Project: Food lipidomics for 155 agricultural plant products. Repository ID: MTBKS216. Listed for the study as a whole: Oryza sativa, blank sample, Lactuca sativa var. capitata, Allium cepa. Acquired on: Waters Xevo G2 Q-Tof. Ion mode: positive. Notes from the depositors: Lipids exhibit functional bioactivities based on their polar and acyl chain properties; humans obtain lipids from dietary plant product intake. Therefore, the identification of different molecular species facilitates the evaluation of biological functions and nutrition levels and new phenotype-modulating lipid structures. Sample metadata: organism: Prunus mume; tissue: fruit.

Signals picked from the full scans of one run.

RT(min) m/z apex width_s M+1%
9.77 773.6782 3.8e2 2 -
9.77 906.8418 9.9e2 3 -
9.77 688.4899 6.4e2 3 -
9.77 114.0899 5.3e2 2 -
9.78 1038.9542 5.7e2 3 -
9.78 768.7341 5.6e2 2 -
9.78 183.1517 5.0e2 2 -
9.78 1048.9220 4.6e2 2 -
9.78 1041.9939 3.7e2 2 -
9.78 906.8542 1.4e3 3 -
9.78 1047.8861 1.1e3 4 -
9.78 608.5464 7.6e2 5 -
9.78 301.2132 6.5e2 5 -
9.78 1023.8938 5.4e2 3 -
9.78 756.5447 4.6e2 2 -
9.78 791.6734 4.4e2 3 -
9.78 944.8536 4.1e2 2 -
9.78 155.1175 3.8e2 3 -
9.78 858.7422 3.3e2 1 -
9.79 1038.9886 1.4e3 6 -
9.79 427.3749 7.4e2 4 -
9.79 1103.8919 5.9e2 3 -
9.79 881.8009 5.7e2 3 -
9.79 907.8300 5.1e2 1 -
9.79 410.3900 6.5e2 3 -
9.79 1047.9005 6.5e2 2 -
9.79 1062.9217 3.9e2 3 -
9.80 622.6478 5.9e2 1 -
9.80 1041.0004 5.6e2 2 -
9.80 666.7079 4.9e2 2 -
9.80 170.1206 1.4e3 2 -
9.80 908.8380 5.9e2 2 -
9.80 792.6651 3.6e2 2 -
9.80 149.0227 1.2e3 12 -
9.80 723.6821 3.8e2 3 -
9.81 215.0157 7.7e2 6 -
9.81 691.7083 7.3e2 3 -
9.81 1100.9928 4.6e2 2 -
9.81 279.1559 4.3e2 3 -
9.81 907.8447 1.2e3 4 -
9.81 818.6768 5.6e2 3 -
9.81 419.3308 4.0e2 3 -
9.82 768.7249 3.7e2 3 -
9.82 615.5105 3.5e2 3 -
9.82 1332.3241 3.4e2 2 -
9.82 151.1256 3.4e2 2 -
9.82 392.2879 5.8e2 3 -
9.82 666.6951 5.8e2 3 -
9.82 876.7927 4.5e2 2 -
9.82 877.8185 4.4e2 1 -
9.82 692.6307 3.7e2 2 -
9.83 1039.9971 1.1e3 13 -
9.83 215.0127 8.3e2 3 -
9.83 850.7879 5.2e2 3 -
9.83 648.6622 7.8e2 3 -
9.83 407.3698 7.0e2 2 -
9.83 641.5270 5.0e2 2 -
9.83 857.7266 4.2e2 2 -
9.83 424.4032 4.0e2 5 -
9.83 279.1664 3.6e2 3 -
9.84 670.6622 6.9e2 2 -
9.84 1323.2691 4.8e2 3 87
9.84 690.5016 4.4e2 7 -
9.84 710.4567 3.6e2 3 -
9.84 1259.3294 8.0e2 6 99
9.84 666.7051 7.7e2 5 -
9.84 167.0322 6.1e2 9 -
9.84 758.5553 4.5e2 2 -
9.84 791.6703 3.7e2 3 -
9.84 822.7638 3.5e2 3 -
9.84 697.6555 1.2e3 2 40
9.84 169.1329 9.3e2 14 -
9.84 1319.3129 5.2e2 2 -
9.84 1104.8993 4.7e2 2 -
9.84 679.7012 3.7e2 3 -
9.85 183.1491 5.3e2 3 -
9.85 1349.2930 5.1e2 2 -
9.85 1285.3544 4.5e2 2 -
9.85 1344.3115 4.2e2 5 -
9.85 338.3372 3.5e2 7 -
9.85 1291.2921 1.2e3 4 89
9.85 671.6413 9.2e2 3 -
9.85 817.6723 7.0e2 3 -
9.85 1048.8781 4.5e2 2 -
9.86 423.3931 1.1e3 3 -
9.86 1317.3069 9.6e2 4 87
9.86 1350.2891 8.3e2 4 -
9.86 1261.3272 3.6e2 2 -
9.86 846.8239 3.3e2 1 -
9.86 711.6834 3.3e2 2 -
9.86 1293.3305 5.9e2 3 43
9.86 648.6754 5.8e2 5 -
9.86 756.5564 5.6e2 3 -
9.86 698.6920 5.4e2 1 -
9.86 690.7022 4.9e2 5 -
9.86 1127.0413 4.4e2 2 -
9.86 623.6509 3.5e2 2 -
9.87 670.6480 9.7e2 4 -
9.87 1349.2331 7.0e2 2 -
9.87 129.0996 3.4e2 3 -
9.87 857.7528 7.9e2 5 -
9.87 768.7399 4.8e2 3 -
9.87 1046.8912 4.3e2 3 -
9.87 865.7929 3.7e2 4 -
9.88 647.6707 1.4e3 9 -
9.88 860.8428 8.3e2 2 -
9.88 816.6606 5.1e2 3 -
9.89 749.6566 4.2e2 3 -
9.90 697.6727 1.2e3 4 -
9.90 1126.9828 9.7e2 4 -
9.90 1318.3295 9.0e2 1 52
9.90 817.6843 6.6e2 3 -
9.90 1127.9997 6.3e2 3 -
9.90 392.2886 5.5e2 4 -
9.90 155.1186 5.4e2 2 -
9.90 694.6485 3.3e2 3 -
9.91 171.1385 3.8e2 3 -
9.91 1343.3372 3.7e2 7 -
9.91 170.1301 1.2e3 7 -
9.91 907.8570 6.1e2 3 -
9.91 690.5259 5.1e2 2 -
9.91 149.0235 1.2e3 5 -
9.91 190.9599 1.2e3 5 -
9.91 409.3779 1.1e3 4 -
9.91 188.9576 1.1e3 4 -
9.91 846.8018 9.3e2 2 -
9.91 695.6447 8.5e2 2 -
9.91 858.7335 6.3e2 3 -
9.91 817.6772 6.2e2 2 -
9.91 710.4688 4.7e2 3 -
9.91 756.5662 3.7e2 3 -
9.92 183.1467 6.8e2 3 -
9.92 1040.9908 5.1e2 2 -
9.92 778.5501 3.6e2 3 -
9.92 846.8125 8.2e2 3 63
9.92 111.0933 7.6e2 2 -
9.92 894.8566 5.9e2 2 -
9.92 648.6638 5.3e2 2 -
9.92 1375.2948 4.3e2 3 -
9.92 692.6404 4.2e2 2 -
9.92 301.2215 4.2e2 2 -
9.92 279.1588 4.1e2 2 -
9.93 816.6825 5.9e2 6 -
9.93 1390.2971 3.8e2 6 -
9.94 857.7268 7.0e2 2 -
9.94 188.9611 6.5e2 5 -
9.94 125.1077 5.3e2 3 -
9.95 409.3819 1.2e3 5 -
9.95 169.1341 9.5e2 2 -
9.95 935.8797 5.2e2 1 -
9.95 410.3791 4.8e2 3 -
9.95 139.1278 4.0e2 3 -
9.95 852.8063 3.9e2 2 -
9.95 817.7000 3.3e2 2 -
9.95 149.0209 1.0e3 1 -
9.95 958.8733 4.9e2 2 -
9.95 756.5399 4.6e2 3 -
9.95 199.1688 3.6e2 4 -
9.95 858.7254 8.2e2 2 -
9.95 857.7581 6.5e2 2 -
9.95 129.1034 5.4e2 2 -
9.95 691.6998 3.4e2 2 -
9.96 545.4994 6.8e2 3 -
9.96 147.9346 1.1e3 3 -
9.96 938.8197 5.0e2 3 -
9.96 768.7088 3.8e2 3 -
9.96 615.4994 3.4e2 4 -
9.97 716.7212 8.4e2 3 -
9.97 301.2114 6.2e2 3 -
9.97 410.3847 3.8e2 2 -
9.97 183.1390 3.5e2 2 -
9.97 848.7653 3.4e2 8 -
9.98 816.6688 6.2e2 3 -
9.98 894.8541 4.8e2 2 -
9.98 756.5582 3.9e2 3 -
9.98 1076.9813 3.9e2 2 -
9.98 690.5159 3.8e2 2 -
9.98 139.1191 3.7e2 2 -
9.98 427.3737 4.6e2 3 -
9.98 1389.2998 4.0e2 4 -
9.98 236.9948 3.3e2 2 -
9.99 391.2918 8.8e2 3 -
9.99 128.1067 7.3e2 2 -
9.99 1020.8660 4.3e2 2 -
9.99 114.0932 3.4e2 8 -
9.99 392.2853 5.0e2 3 -
9.99 717.7357 3.7e2 3 -
9.99 692.6300 3.6e2 2 59
9.99 816.6822 4.0e2 3 -
10.00 170.1340 8.1e2 4 -
10.00 338.3394 5.4e2 2 -
10.00 939.8446 3.9e2 5 -
10.00 938.8599 5.7e2 5 -
10.00 959.8902 4.8e2 4 -
10.01 236.9980 4.9e2 2 -
10.01 167.0349 4.6e2 2 -
10.01 673.6681 3.9e2 3 -
10.01 149.0242 1.2e3 10 -
10.01 871.5698 6.1e2 2 -
10.01 129.0982 5.5e2 3 -
10.01 151.1231 4.4e2 3 -
10.02 920.8557 6.0e2 2 -
10.02 858.7416 5.8e2 4 42
10.02 674.6892 5.9e2 2 -
10.02 938.8464 5.2e2 2 -
10.02 114.0905 4.6e2 3 -
10.02 791.6650 3.7e2 3 -
10.02 857.6969 3.3e2 2 -
10.02 920.8834 5.8e2 2 -
10.02 450.3512 4.1e2 1 -
10.02 756.5533 4.0e2 3 -
10.02 157.0881 3.6e2 1 -
10.03 673.6940 7.2e2 2 -
10.03 938.8714 4.9e2 3 -
10.03 1041.0042 4.4e2 2 -
10.03 964.8786 3.5e2 6 84
10.03 1035.9094 3.3e2 3 -
10.04 190.9570 1.0e3 5 -
10.04 171.1491 6.8e2 6 -
10.04 199.1664 6.1e2 3 -
10.04 155.1149 3.7e2 4 -
10.04 871.5667 3.3e2 2 -
10.05 397.3913 9.1e2 4 -
10.05 824.7495 3.6e2 1 -
10.05 1149.9004 4.5e2 2 -
10.06 170.1284 1.4e3 5 -
10.06 673.6835 7.4e2 2 -
10.06 858.7060 4.7e2 2 -
10.06 149.0204 8.3e2 3 -
10.06 169.1340 7.9e2 7 -
10.06 758.5696 4.8e2 2 -
10.06 151.1262 4.3e2 4 -
10.06 858.7573 4.2e2 2 -
10.06 920.8653 4.6e2 2 -
10.06 139.1227 4.4e2 1 -
10.06 338.3444 3.6e2 3 -
10.07 215.0180 8.9e2 9 -
10.07 183.1490 4.6e2 2 -
10.07 690.5022 4.6e2 4 -
10.07 1062.0000 3.4e2 2 -
10.08 1151.8706 7.0e2 2 -
10.08 397.3689 3.4e2 2 -
10.08 1147.8667 7.5e2 3 -
10.08 1150.8776 5.5e2 2 -
10.08 1148.8871 5.0e2 2 -
10.08 279.1589 4.9e2 3 -
10.08 207.1518 3.4e2 2 -
10.09 691.7343 1.0e3 3 -
10.09 1034.9181 9.3e2 5 -
10.09 167.0346 5.4e2 4 -
10.09 171.1390 5.5e2 2 -
10.09 199.1696 4.9e2 2 -
10.10 791.6513 7.7e2 1 -
10.10 155.1196 3.9e2 4 -
10.10 958.8810 6.5e2 6 -
10.10 407.3737 4.6e2 1 -
10.10 792.6683 3.3e2 2 -
10.11 1034.9336 1.1e3 4 -
10.11 427.3901 4.0e2 3 -
10.11 1061.0115 9.0e2 4 -
10.11 857.7429 8.5e2 2 -
10.12 1035.9374 1.1e3 4 -
10.12 857.7357 1.0e3 5 -
10.12 410.3816 3.5e2 1 -
10.12 1148.8509 8.2e2 1 -
10.12 926.8552 7.2e2 2 -
10.12 139.1234 5.0e2 2 -
10.13 167.0359 1.1e3 1 -
10.13 301.2174 7.6e2 4 -
10.13 169.1298 5.4e2 2 -
10.13 688.4715 4.9e2 1 -
10.13 876.7988 4.2e2 3 46
10.13 128.1059 4.0e2 4 -
10.13 871.5590 4.2e2 2 -
10.13 263.1965 4.0e2 1 -
10.13 1035.9129 3.8e2 2 -
10.13 909.8634 3.4e2 2 -
10.14 927.8528 9.5e2 2 -
10.14 279.1626 5.2e2 2 -
10.14 151.1227 4.8e2 3 -
10.14 953.8785 7.8e2 5 -
10.14 1150.8680 5.2e2 2 -
10.14 968.8775 3.7e2 2 -
10.14 693.4539 3.5e2 1 -
10.15 147.9318 1.3e3 12 -
10.15 149.0275 8.3e2 4 -
10.15 1034.9505 5.4e2 2 -
10.15 872.5716 5.0e2 2 -
10.15 979.8911 5.0e2 2 -
10.15 301.2224 3.5e2 2 -
10.15 871.5711 4.7e2 1 -
10.15 1149.8648 4.3e2 3 -
10.16 926.8386 8.0e2 2 -
10.16 125.1062 5.6e2 3 -
10.16 207.1611 4.6e2 3 -
10.16 171.1492 6.5e2 5 -
10.16 183.1509 4.2e2 6 -
10.16 156.1107 4.2e2 1 -
10.16 1129.0183 3.8e2 3 -
10.17 170.1274 1.1e3 2 -
10.17 909.8536 4.5e2 2 -
10.17 209.0783 3.9e2 1 -
10.17 1128.9888 3.5e2 2 -
10.17 409.3843 6.3e2 4 -
10.17 857.7320 6.2e2 2 -
10.17 663.6134 6.0e2 1 -
10.17 338.3438 3.4e2 2 -
10.18 215.0159 8.8e2 7 -
10.18 908.8678 6.5e2 2 -
10.18 1131.9313 3.9e2 1 -
10.18 819.6715 7.7e2 1 -
10.18 169.1373 5.5e2 2 -
10.18 1144.0168 4.3e2 2 -
10.18 818.7087 5.7e2 2 -
10.18 979.9009 3.7e2 1 -
10.19 1103.9823 5.4e2 2 -
10.19 1102.9932 5.4e2 6 -
10.19 690.4980 3.8e2 4 -
10.19 149.0236 9.9e2 6 -
10.19 219.1764 4.1e2 1 -
10.20 151.1222 5.5e2 2 -
10.20 858.7378 7.1e2 3 -
10.20 1129.0027 3.5e2 2 -
10.21 978.9140 4.0e2 3 -
10.21 979.8617 5.2e2 2 -
10.22 171.1479 5.9e2 2 -
10.22 427.3794 5.5e2 7 -
10.22 139.1241 5.0e2 2 -
10.22 949.8978 3.9e2 4 -
10.22 910.8530 3.8e2 4 -
10.22 690.5124 3.6e2 3 -
10.22 147.9278 1.0e3 1 -
10.22 279.1589 5.2e2 4 -
10.22 237.0004 4.0e2 4 -
10.22 128.1110 3.7e2 1 -
10.22 207.1622 3.3e2 2 -
10.23 756.5465 5.8e2 2 -
10.23 949.8797 4.0e2 2 -
10.24 818.6876 1.3e3 10 -
10.24 792.6705 5.9e2 4 -
10.24 934.8868 4.2e2 2 -
10.24 950.8340 1.2e3 4 -
10.24 909.8760 9.2e2 3 -
10.24 183.1480 6.5e2 4 -
10.25 137.1100 3.3e2 5 -
10.25 908.8595 1.3e3 4 -
10.25 167.0323 5.5e2 3 -
10.25 876.8200 4.4e2 2 -
10.26 169.1338 1.4e3 5 -
10.26 950.8126 8.2e2 4 58
10.26 858.7327 7.2e2 2 -
10.26 792.6834 6.3e2 2 -
10.26 872.5676 3.4e2 2 -
10.27 909.8558 1.0e3 5 -
10.27 663.6155 4.3e2 4 -
10.27 850.7800 3.9e2 2 -
10.27 635.5824 1.0e3 8 -
10.27 171.1524 3.6e2 2 -
10.28 635.5731 1.2e3 4 40
10.28 950.8724 5.8e2 4 -
10.29 427.3726 9.7e2 1 -
10.29 871.5777 5.3e2 4 -
10.29 183.1519 5.0e2 6 -
10.29 170.1294 1.4e3 17 -
10.29 858.7546 4.3e2 4 -
10.29 155.1130 3.4e2 1 -
10.30 215.0183 9.8e2 9 -
10.30 934.8447 8.2e2 4 -
10.30 149.9314 1.1e3 13 -
10.30 338.3409 4.6e2 3 -
10.31 301.2173 5.2e2 8 -
10.31 688.4906 4.9e2 3 -
10.31 908.8716 9.3e2 2 -
10.31 279.1602 7.2e2 3 -
10.31 790.6544 8.5e2 3 -
10.31 129.1055 6.5e2 2 -
10.31 409.3918 4.1e2 4 -
10.31 909.8545 3.6e2 3 -
10.32 791.6737 8.6e2 4 -
10.32 407.3698 6.6e2 4 -
10.32 935.8764 5.7e2 3 57
10.32 922.8604 3.9e2 2 -
10.32 790.6644 1.0e3 5 -
10.32 1121.9713 6.7e2 2 -
10.32 909.8349 4.6e2 2 -
10.33 756.5577 8.4e2 1 -
10.33 188.9591 1.0e3 21 -
10.33 872.5581 6.2e2 2 -
10.33 960.8828 4.6e2 2 -
10.33 688.5053 3.5e2 2 -
10.34 819.6843 3.6e2 1 -
10.34 125.1059 7.0e2 2 -
10.35 858.7394 8.9e2 2 -
10.35 1315.3789 7.0e2 2 -
10.35 279.1634 4.1e2 2 -
10.35 170.1550 3.4e2 5 -
10.35 908.8519 3.3e2 3 -
10.35 219.1794 4.1e2 2 -
10.35 111.0925 9.9e2 3 -
10.36 301.2130 5.3e2 3 -
